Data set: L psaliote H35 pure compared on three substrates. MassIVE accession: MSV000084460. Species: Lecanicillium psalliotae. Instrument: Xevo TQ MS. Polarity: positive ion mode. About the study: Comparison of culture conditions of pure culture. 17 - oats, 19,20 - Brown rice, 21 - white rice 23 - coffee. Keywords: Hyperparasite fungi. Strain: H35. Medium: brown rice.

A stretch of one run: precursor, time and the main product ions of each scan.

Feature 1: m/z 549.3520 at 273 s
strong (>30%): 141.9656 148.0451 151.9926 193.0385 266.0547 285.0730 311.2047 355.1396 429.0847 449.2250 467.0510 469.2505 503.1349 507.2398 507.2899 509.0797 509.1855 509.2849 512.1724 531.2896 533.3257 534.3073

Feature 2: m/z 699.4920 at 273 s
strong (>30%): 147.0401 271.1078 272.0862 335.1825 353.1984 354.2094 355.1951 356.0905 369.1896 371.1870 401.1649 536.0785 599.1501 653.0561 683.3699
medium (5-30%): 337.2021 399.2014 503.2824 511.2451 520.2211 527.2771 552.0817

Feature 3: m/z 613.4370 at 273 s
strong (>30%): 102.0994 145.0323 177.0575 204.8195 279.1100 319.0720 321.0993 335.1438 379.1385 399.1832 407.1379 435.2083 439.9897 449.1793 487.1077 524.1898 576.1735 577.1588 580.2805 580.3148 595.2922 597.2773

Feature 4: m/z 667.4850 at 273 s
strong (>30%): 321.1555 327.1526 335.1724 341.1206 341.1375 344.0983 345.1026 359.1096 367.1802 419.0812 449.4375 465.1546 493.0578 622.2345 634.2944 644.2021 649.3066 649.3422 650.3142 651.3488 652.3567
medium (5-30%): 621.1341

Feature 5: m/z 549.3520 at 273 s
strong (>30%): 451.1683 491.1985 509.2111 512.1835
medium (5-30%): 221.1237 269.1039 270.1303 279.0716 331.1621 337.2079 340.2253 361.1591 433.1645 443.0653 451.1877 452.1567 494.1707 503.1941 506.1799 510.2211 527.2277 533.3073

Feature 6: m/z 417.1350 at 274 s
strong (>30%): 379.1678
medium (5-30%): 151.0731 165.0918 179.0717 181.0504 207.1045 209.1190 333.1651 361.1589 375.1734 378.1496 380.1719 385.1261
weak (<5%): 163.0805 181.0853 209.0698 315.1354 335.1808 377.1518 377.1826 387.1345 417.1300

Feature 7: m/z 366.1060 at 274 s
strong (>30%): 325.1000 329.1299 333.1628 351.1738
medium (5-30%): 264.9938 281.1122 307.1012 309.1295 311.1801 319.1227 326.1002 327.0779 327.1215 327.1397 327.1774 329.1711 349.1509 349.1807 349.2080 350.1777 351.0750 352.1721

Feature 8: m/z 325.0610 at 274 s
strong (>30%): 123.0818 202.0351 203.0702 241.0238 241.0523 242.0437 246.0241 280.1385 281.1203 284.2961 307.1566 307.1939 309.1287
medium (5-30%): 157.0984 192.0129 209.1214 242.0576 243.0593 246.0143 282.1444 283.0634 310.1386

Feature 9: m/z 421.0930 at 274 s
strong (>30%): 379.1669
medium (5-30%): 149.0627 215.0831 215.0920 298.1984 333.1657 339.1258 353.1558 361.1377 361.1650 363.1506 365.1216 379.1301 380.1219 380.1696 381.1703 381.2177 382.1581 383.1516 383.1695 405.2465 406.3253

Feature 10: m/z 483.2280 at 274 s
strong (>30%): 483.2321
medium (5-30%): 184.0708 227.1119 263.1501 279.2028 326.1806 337.0850 382.0779 400.0842 402.0754 428.2317 441.1493 441.1638 442.1228 443.0681 443.2268 443.2805 444.1310 451.1146 465.3078 467.2895 469.2580

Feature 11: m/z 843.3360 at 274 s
strong (>30%): 555.1424 597.1582
medium (5-30%): 147.0449 148.0504 184.0729 203.0744 383.1558 407.0969 415.0671 506.0408 556.1561 579.1486 598.1516 599.3170 601.1094 663.1875 686.1367 767.2604 779.2040
weak (<5%): 145.0296 381.1292 651.2253

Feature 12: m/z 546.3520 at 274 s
strong (>30%): 345.1154 546.3486
medium (5-30%): 207.9998 275.1909 346.0977 346.1179 346.2387 351.1263 362.1215 409.2782 409.3017 432.2025 456.3118 463.2809 485.3030 499.0952 505.2095 506.2005 515.2008 527.2731 529.2859 544.2939

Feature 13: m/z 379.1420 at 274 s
strong (>30%): 351.1747
medium (5-30%): 333.1656
weak (<5%): 321.1630 335.1823

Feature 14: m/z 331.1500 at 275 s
strong (>30%): 197.0777 198.0753 201.2214 215.0836 243.0880 245.0874 251.0766 255.1215 272.1478 279.2087 287.1517 291.1103 292.1791 293.1378 301.0428 302.1275 306.2416 312.2079 315.0497 315.1941 316.0591 331.1451

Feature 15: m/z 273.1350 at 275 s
strong (>30%): 105.0704 117.0702 119.0893 131.0820 133.1014 135.0814 145.0975 157.1008 159.1199 161.0967 161.1317 175.1095 195.0695 199.1127 231.0623 236.0400 239.1756 245.0882 255.1753 256.1809 258.1953 259.2028

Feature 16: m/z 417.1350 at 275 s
strong (>30%): 133.1003 167.0719 203.0239 227.0403 245.0822 326.1300 361.1193 370.1190 371.1279 375.1737 376.1341 377.1489 379.1194 379.1661 379.2049 380.1231
medium (5-30%): 147.1213 317.1672 373.1465 375.1473 377.1075 401.2480

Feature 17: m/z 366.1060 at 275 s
strong (>30%): 333.1646 351.1754
medium (5-30%): 197.0746 213.0692 215.0858 231.0829 315.1547 321.1634 339.1779 352.1786
weak (<5%): 334.1665 347.1769 349.1571

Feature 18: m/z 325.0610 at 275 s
strong (>30%): 154.9931 198.0504 211.0237 241.0531 242.0530 243.0556 287.0848 309.0745 310.1448
medium (5-30%): 72.0453 167.0351 180.0259 225.0192 230.0774 244.0600 245.0539 246.0752 283.1081 285.1349 300.1588 309.1382 311.1484

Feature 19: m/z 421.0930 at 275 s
strong (>30%): 124.0401 177.0545 199.0840 238.1106 267.1179 284.1613 335.1766 347.1306 365.1171 365.1355 379.2193 380.1162 381.1308 383.1483 404.0892 405.2180
medium (5-30%): 339.1020 375.2058 381.1764 383.1888 403.2480 404.1978

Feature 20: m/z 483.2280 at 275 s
strong (>30%): 116.1112 289.1811 349.1370 400.0903 401.0860 402.0797 403.0659 445.2180
medium (5-30%): 124.0404 221.0703 295.1932 297.1841 382.0606 404.0809 443.1724 444.2372 449.3037 450.2624 467.1318 467.2388 468.2129 483.2286

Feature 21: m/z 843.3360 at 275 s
strong (>30%): 87.0488 177.0623 341.1004 365.1969 405.1704 458.0700 467.3445 506.2130 537.1420 538.1432 541.0791 548.5367 555.1426 568.1331 597.1599 598.1376 604.2116 628.1769 633.3644 646.1395 672.0080 779.1174

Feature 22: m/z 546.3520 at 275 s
strong (>30%): 147.0440 179.0694 291.1032 351.1223 352.1123 409.3083 527.2796
medium (5-30%): 167.0685 217.0934 229.0977 231.0673 349.8807 352.1424 384.1507 485.2314 487.2394 492.2357 499.1766 505.1810 509.2426 528.2509 529.2836

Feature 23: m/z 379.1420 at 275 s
strong (>30%): 351.1747
medium (5-30%): 315.1530 321.1628 323.1765 333.1675 335.1769 337.1573
weak (<5%): 339.1654 339.1862 363.1752 365.1835

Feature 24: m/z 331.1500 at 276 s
strong (>30%): 145.1027 147.1191 157.1020 163.1113 204.0730 209.1348 215.0839 245.0892 249.0576 251.0891 253.1917 255.1745 287.2039 293.0831 293.1315 297.2165 299.2169 304.1588 313.1708 315.2307 317.1684 331.1536

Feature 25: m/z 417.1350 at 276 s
strong (>30%): 149.0587 167.0737 233.0768 245.0870 274.1280 296.0730 317.1263 333.1628 335.0223 335.1799 343.1963 375.1768 376.2196 377.1877 378.1574 379.1138 379.1647 379.2055 403.2510 405.1047 417.1346
medium (5-30%): 288.0023

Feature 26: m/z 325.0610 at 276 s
strong (>30%): 166.0950 199.0421 202.8596 225.1600 239.1129 241.0493 244.0493 255.1212 265.0489 267.1077 268.1022 283.0571 284.2888 285.1278 289.1766 298.0620 307.1823 309.1286 309.1678 309.1904 310.1524 325.0643

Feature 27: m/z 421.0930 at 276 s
strong (>30%): 124.0410
medium (5-30%): 81.0693 234.0291 237.0200 243.1700 289.1960 335.1874 347.1276 379.1715 380.1735 381.0991 381.1786 382.1555 383.1263 383.1433 383.1841 402.2487 403.2005 403.2413 403.2617 404.2368 405.1813

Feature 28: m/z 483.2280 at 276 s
strong (>30%): 116.1064 442.1791 467.2852 483.2294
medium (5-30%): 149.0965 160.0710 263.1500 311.1770 316.2101 332.0666 335.1399 353.2019 383.0109 383.1540 400.0116 401.0763 401.1477 405.2186 441.1420 443.1832 443.2354 467.2159

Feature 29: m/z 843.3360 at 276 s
strong (>30%): 597.1588
medium (5-30%): 193.0896 321.0824 361.1540 369.1173 384.1826 393.0905 404.1026 453.1079 469.2241 469.5064 512.2983 543.9874 579.1656 598.1417 598.1653 598.1922 600.2690 614.1719 647.3840
weak (<5%): 581.9757 715.2673

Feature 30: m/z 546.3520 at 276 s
strong (>30%): 546.3492
medium (5-30%): 119.0425 119.0513 147.0466 313.1417 323.0581 351.1188 368.1213 375.1335 383.1542 383.2585 429.1816 504.1836 505.2677 506.1271 509.2499 511.1664 527.1199 527.3511 529.2069 529.2634 530.3531

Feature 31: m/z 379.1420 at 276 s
strong (>30%): 319.1802 321.1635 335.1852 361.1635
medium (5-30%): 198.0920 201.0956 213.1566 223.1442 275.1597 317.1691 319.1070 337.1530 337.1821 339.1759 341.0996 345.1967 351.1767 360.2546 361.1989 361.2990 363.1732 364.1650

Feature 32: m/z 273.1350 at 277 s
strong (>30%): 93.0720 105.0693 107.0877 131.0889 133.1040 143.0845 145.1031 147.1176 155.0743 157.1013 169.1010 186.0895 187.1069 190.0467 192.0164 206.9121 234.9059 255.1794 256.2587 257.1916 259.1352
medium (5-30%): 119.0920

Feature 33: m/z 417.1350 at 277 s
strong (>30%): 177.0569 226.0670 233.0807 263.0932 267.1768 291.0374 327.1332 335.1795 343.2201 344.1293 357.1668 377.1175 377.1508 377.1914 379.1779 388.1861 399.0532 399.2108 401.1865 402.2208 402.2449
medium (5-30%): 376.2222

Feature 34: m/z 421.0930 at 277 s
strong (>30%): 124.0406 138.0206 161.1363 168.1405 217.1217 227.1335 235.0867 287.0593 307.1466 347.1500 379.2063 381.2028 382.1455 383.1371 383.1613 383.1847 402.2240 403.2486 405.2716
medium (5-30%): 209.1214 337.1977 386.1507

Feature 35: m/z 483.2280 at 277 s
strong (>30%): 116.1065 133.0985 155.9886 198.0311 227.1275 242.1615 243.0264 279.0026 286.0553 321.1279 398.0659 412.1182 413.1354 417.1452 444.1863 444.2093 447.2259
medium (5-30%): 180.0180 224.0109 443.1859 445.1331 468.1589

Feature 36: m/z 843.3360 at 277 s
strong (>30%): 597.1500 598.1658
medium (5-30%): 115.0443 160.0055 175.0399 184.0761 201.9716 265.0683 331.0852 403.0745 418.2648 526.1495 534.5775 591.4748 597.1801 649.0549 685.1026 727.5147 741.6066 753.1877 761.3185 828.3569

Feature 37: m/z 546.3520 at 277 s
strong (>30%): 546.3485
medium (5-30%): 99.0598 133.0993 147.0480 148.0482 177.0557 286.1122 325.0602 329.1172 333.1509 343.0956 383.1428 449.3060 499.2735 500.2690 501.0000 501.1163 528.2026 529.2697 529.3102 531.1912 531.3020

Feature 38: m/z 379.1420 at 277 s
strong (>30%): 189.0691 222.0739 299.0695 299.9917 312.1056 320.1422 323.1860 333.1586 335.1834 337.1639 337.1951 339.0882 339.1575 339.1777 343.1439 345.1388 345.1728 355.1925 361.1565 361.1905 363.1645 363.1878

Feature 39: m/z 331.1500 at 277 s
strong (>30%): 124.1124 199.1515 228.9848 229.0538 243.0660 243.1340 250.0231 251.0327 251.0890 253.0535 253.0729 285.0676 289.1000 289.1436 291.1187 293.0440 293.1375 297.1349 297.1929 303.1250 315.0518 331.1460

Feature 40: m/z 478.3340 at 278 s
strong (>30%): 316.2838 478.3362
medium (5-30%): 206.0992 224.1130 280.2614 298.2762 299.2761 317.2819 340.2888 358.2970 439.1357 442.3111 460.3280
weak (<5%): 208.1135 318.2894 321.1340 354.9741 461.2691 461.3336

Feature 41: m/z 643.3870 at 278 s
strong (>30%): 216.1227 429.2230
medium (5-30%): 95.0848 99.0425 123.1185 159.0650 217.1232 242.1365 382.2180
weak (<5%): 84.0810 340.0600 383.2276 391.0830 421.1606 430.2206 596.3414 597.2793 609.3721

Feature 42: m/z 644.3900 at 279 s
strong (>30%): 216.1219 429.2226
medium (5-30%): 102.0939 147.0471 159.0593 159.0701 168.0908 217.1273 243.0551 251.0892 260.0993 261.1200 299.1524 313.1098 340.0930 471.2174 472.1908 475.2562 510.9606 561.4554 591.0745 607.7204

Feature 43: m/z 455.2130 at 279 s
strong (>30%): 133.0992 157.1009 159.1140 162.0467 181.0459 189.0906 217.0824 332.2036 337.2169 339.1773 367.1739 371.1377 383.1596 413.1517 415.1941 415.2234 420.1191 423.1479 437.1765 439.2862 441.0895 441.1900

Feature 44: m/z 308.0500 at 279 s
strong (>30%): 163.1155 197.9860 209.0773 223.8737 225.0189 227.0368 227.0818 243.0705 247.0746 249.1072 251.0896 265.0770 266.0368 266.1029 267.0701 269.0932 269.1190 289.1784
medium (5-30%): 175.0572 226.0250 270.0406 283.0889

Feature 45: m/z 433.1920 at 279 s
strong (>30%): 145.1042 155.0700 159.1215 215.0332 335.2261 349.2026 351.1987 357.1515 357.8634 377.1310 386.2418 391.1991 417.2046 418.2563 419.1219 433.1980
medium (5-30%): 120.0880 345.1488 351.1244 352.1891 393.2953 419.2302

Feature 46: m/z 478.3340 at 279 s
strong (>30%): 81.0325 316.2856 439.1379 440.1494 478.3327
medium (5-30%): 133.1049 145.0675 245.2251 265.1186 297.1317 317.2951 374.1464 374.9981 398.0059 433.2581 439.0861 439.1176 439.2452 441.1350 459.1794 459.2400 461.1553

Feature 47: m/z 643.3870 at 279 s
strong (>30%): 85.0656 159.0688 189.1287 202.0520 216.1151 216.1265 345.1078 421.2273 429.2242 556.1603 558.0522 626.2479
medium (5-30%): 139.9933 271.0999 303.1588 349.1193 359.1653 385.1259 534.4953 538.0543 546.9682 587.3121

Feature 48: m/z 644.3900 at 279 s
strong (>30%): 99.0502 157.1034 216.1136 216.1323 289.1013 301.0747 317.2161 333.1678 334.0393 337.1997 343.1932 343.2230 446.9097 485.3933 514.0410 531.7498 537.5317 601.1781 613.1939 629.3173 630.1598 644.3895

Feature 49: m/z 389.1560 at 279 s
strong (>30%): 155.0677 217.1054 347.1279 349.1499 351.1741
medium (5-30%): 83.0515 173.0790 229.1236 260.9681 289.0915 331.1425 333.1620 346.0822 347.1697 349.1131 350.1243 350.1478 367.3039 371.1941 373.1961 374.2179 375.1728

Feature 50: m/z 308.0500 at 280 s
strong (>30%): 172.1225 193.0411 193.0558 227.0368 227.0849 265.0674 269.1037
medium (5-30%): 130.0700 149.0212 225.0159 249.0959 249.1120 251.1809 255.1071 264.1660 266.0707 267.1182 271.1693 276.2257 289.1339 290.1750 292.1161

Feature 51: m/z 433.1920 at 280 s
strong (>30%): 107.0846 133.1015 143.0900 155.0657 226.1680 249.0468 281.1655 309.1517 309.2430 337.1696 353.2201 355.1046 355.2396 377.0067 385.0924 393.1611 393.2962 395.1165 396.1679 397.2405 417.2567 417.3072

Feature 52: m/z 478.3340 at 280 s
strong (>30%): 255.2216 261.1493 285.1115 305.0559 306.0829 309.0911 316.2851 337.2206 363.2338 377.1609 427.4726 437.1209 437.2083 439.1337 439.1706 460.2082 460.3173 461.2514 462.2740 462.3130 463.2190
medium (5-30%): 303.1583

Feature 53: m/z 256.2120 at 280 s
strong (>30%): 102.0910 105.0691 123.0796 133.0033 145.0985 159.0876 159.1197 173.0933 174.1066 175.1122 184.1336 185.1266 186.0347 201.0459 213.1603 215.0823 219.0350 227.1399 237.1624 239.1696 241.1620 256.2133

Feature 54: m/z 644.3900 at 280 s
strong (>30%): 86.8927 147.0358 175.1000 197.0756 211.0174 239.1660 319.0988 331.0685 337.1833 369.1978 393.0767 463.1127 495.2129 535.9773 538.3494 561.0936 603.3094 605.2267 621.7646 627.3591 631.2004 644.3907

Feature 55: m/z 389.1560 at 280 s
strong (>30%): 349.1430 350.1461
medium (5-30%): 155.0684 173.0812 280.0604 293.0418 301.1778 303.1552 309.1706 311.0804 331.1389 333.1654 347.1781 348.1321 348.1505 350.1213 350.1680 351.1313 351.1691 371.1319 371.1884 389.1508

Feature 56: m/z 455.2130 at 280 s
strong (>30%): 109.1005 171.1167 225.0215 227.0394 230.1044 243.0311 273.0550 277.1784 289.0321 292.1317 306.1134 309.1518 315.2206 316.1153 337.1897 342.1155 352.1306 367.1798 373.1553 414.1634 417.1744 423.1442

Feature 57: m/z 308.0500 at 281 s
strong (>30%): 149.0210 149.0315 193.0485 227.0356 227.0885 264.1718 265.0691 266.0723 267.0656
medium (5-30%): 85.0964 204.0742 209.0258 225.0731 226.0340 227.0243 267.1154 268.1123 269.0988 269.1519 291.1949 292.1187 293.1008

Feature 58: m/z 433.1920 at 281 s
strong (>30%): 249.0495 390.1086
medium (5-30%): 138.0575 169.0916 211.1502 247.0267 250.0518 251.0453 277.1899 294.1034 308.0302 309.0117 345.1309 350.1573 353.2297 387.1195 392.1236 393.2918 394.2849 401.1183 417.2281 433.1970

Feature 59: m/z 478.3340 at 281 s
strong (>30%): 309.0968 316.2839 439.1494 478.3376
medium (5-30%): 182.1551 227.0934 277.2782 317.0935 319.1857 358.3025 372.6784 378.1084 396.1182 397.1964 400.2220 437.0939 437.1657 438.2927 439.1186 440.1742 447.3133 461.2390

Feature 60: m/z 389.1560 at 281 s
strong (>30%): 345.1539 347.1348 347.1780 348.1372 349.1399 349.1626 351.1634 351.1834 389.1572
medium (5-30%): 93.0676 155.0710 157.0369 287.1238 309.1382 311.0652 331.1349 331.1563 350.1402 350.1602 371.1804 373.1898 374.1418

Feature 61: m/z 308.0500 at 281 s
strong (>30%): 149.0243 193.0490 222.1364 227.0387 227.0870 265.0694 267.0670 289.1792
medium (5-30%): 187.0567 193.1201 223.0429 225.0130 245.0943 252.0824 266.0686 266.1361 267.0817 267.1318 268.0599 269.0999 281.1010 293.1411

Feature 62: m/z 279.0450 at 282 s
strong (>30%): 201.0463
medium (5-30%): 149.0207 167.7921 193.0518 201.0755 201.2276 202.0563 237.0751 237.1113 239.0865 242.0272 263.1676
weak (<5%): 168.9203 173.0533 196.9202 239.0473 240.0523 241.1021

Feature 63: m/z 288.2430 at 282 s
strong (>30%): 88.0779 106.0872 242.2477 249.0511
medium (5-30%): 106.0798 119.0894 135.0816 149.0956 159.0787 188.9026 205.9047 206.9180 247.0282 249.0282 250.0498 273.1875 288.2388
